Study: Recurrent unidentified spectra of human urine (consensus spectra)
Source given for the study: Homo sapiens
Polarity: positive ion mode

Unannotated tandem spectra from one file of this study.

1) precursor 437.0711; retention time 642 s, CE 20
5-30%	121.0283; 142.0175; 160.0281; 177.0549; 186.0496; 187.0529; 196.0603; 216.0367; 229.0386; 234.0075; 251.9800; 260.0265; 261.0733; 261.1252; 261.1600; 269.0158; 278.0370; 327.0127; 337.0703; 349.1060; 363.0853; 381.0962; 391.0771; 396.0054; 409.0348; 419.0168
above 30% of base peak	252.0181; 269.9908; 270.0283; 317.0485; 319.0604; 362.0377; 363.0503; 380.0490; 391.0230; 437.0700

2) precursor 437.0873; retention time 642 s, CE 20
below 5%	121.0288; 177.0548; 196.0605; 261.1101; 280.0121; 284.0056; 363.0509; 396.1334; 409.0332
5-30%	186.1122; 251.9806; 261.0740; 261.1604; 283.0231; 327.0125; 347.0904; 349.1067; 391.0239; 391.0806; 393.0968; 437.0883
above 30% of base peak	269.9911

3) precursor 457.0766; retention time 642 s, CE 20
below 5%	173.9717; 234.0114; 238.9971; 251.0185; 256.0236; 276.0216; 281.0317; 281.0457; 290.9908; 335.0058; 397.0454; 413.1897
5-30%	159.0075; 205.0129; 219.0284; 247.0233; 281.0694; 293.0291; 299.0562; 337.0229; 355.0333; 412.1874; 415.0169; 416.0185; 417.0128
above 30% of base peak	187.0023; 214.9971; 233.0079; 275.0185

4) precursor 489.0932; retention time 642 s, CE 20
below 5%	270.0287; 309.0397
5-30%	252.0183; 354.0289; 372.0396
above 30% of base peak	429.0610

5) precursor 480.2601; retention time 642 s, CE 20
below 5%	121.0285; 177.0547; 291.1709; 324.1912; 367.1668; 409.1800; 444.2388; 463.2068
5-30%	114.0915; 178.2267; 185.1649; 219.1345; 237.1597; 258.1129; 269.9911; 276.1235; 285.0640; 294.1340; 300.1934; 301.1543; 311.1971; 318.1807; 318.2026; 342.2033; 360.1914; 384.1925; 396.2133; 426.2248; 444.2118; 445.1975; 462.2240
above 30% of base peak	213.1601; 227.1756; 255.1707; 342.1815; 360.2134

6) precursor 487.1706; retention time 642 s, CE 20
5-30%	384.9664
above 30% of base peak	311.1392

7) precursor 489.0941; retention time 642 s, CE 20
below 5%	291.0293; 309.0399; 354.0295; 368.9771
5-30%	252.0183; 270.0296; 372.0400
above 30% of base peak	429.0615

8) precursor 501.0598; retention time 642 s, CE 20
below 5%	121.0287; 307.0016; 323.0919; 351.0874; 413.0796; 456.9630
5-30%	201.0550; 256.0612; 267.9904; 382.0382; 398.9423; 501.0607
above 30% of base peak	177.0551; 426.0280

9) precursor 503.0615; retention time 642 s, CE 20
below 5%	76.9982; 85.8777; 119.8934
5-30%	65.0160; 72.9697; 84.0159; 109.0325; 158.0958; 174.8885; 188.8447; 193.9518; 208.0971; 251.9812; 252.0405; 299.0623; 327.0133; 366.7087; 384.0393; 385.9452; 400.9415; 404.9629; 413.0667; 415.0372; 415.0803; 457.0559; 459.0693; 462.1086
above 30% of base peak	177.0550; 269.9910; 428.0281

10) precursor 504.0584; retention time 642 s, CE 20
below 5%	145.0540; 148.0949; 164.0640; 252.9795; 294.1703; 310.0007; 310.1761; 314.2649; 314.2849; 402.9441; 416.0383; 460.0705; 463.0038; 473.2924; 481.1235
5-30%	178.0579; 253.0386; 269.9907; 270.9885; 299.0624; 300.0629; 401.9415; 416.0778; 481.0114; 504.0590
above 30% of base peak	177.0548; 385.0359; 429.0258

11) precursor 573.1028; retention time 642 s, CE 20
below 5%	70.0651; 177.0544; 296.0431; 322.0235; 368.0289; 378.0504; 396.0594; 397.0407; 440.2150; 459.1075
5-30%	270.0288; 294.0284; 308.0441; 312.0394; 336.0395; 350.0187; 354.0489; 358.0608; 410.0400; 414.0698; 438.0984; 555.0922; 573.1031
above 30% of base peak	397.0710; 415.0816

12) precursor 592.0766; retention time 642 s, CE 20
below 5%	100.9104; 107.8456; 133.0550; 155.1278; 166.8095; 172.1333; 194.0903; 252.9785; 306.9895; 339.0158; 364.4156; 434.9533; 443.4626; 532.2660; 532.5134; 550.4553
5-30%	121.0288; 177.0548; 270.9889; 280.0123; 293.0098; 294.9900; 309.0067; 311.0207; 317.0118; 321.0048; 337.0007; 351.0180; 372.0531; 379.0121; 390.0614; 396.0240; 415.0334
above 30% of base peak	281.0097; 397.0228; 416.0423
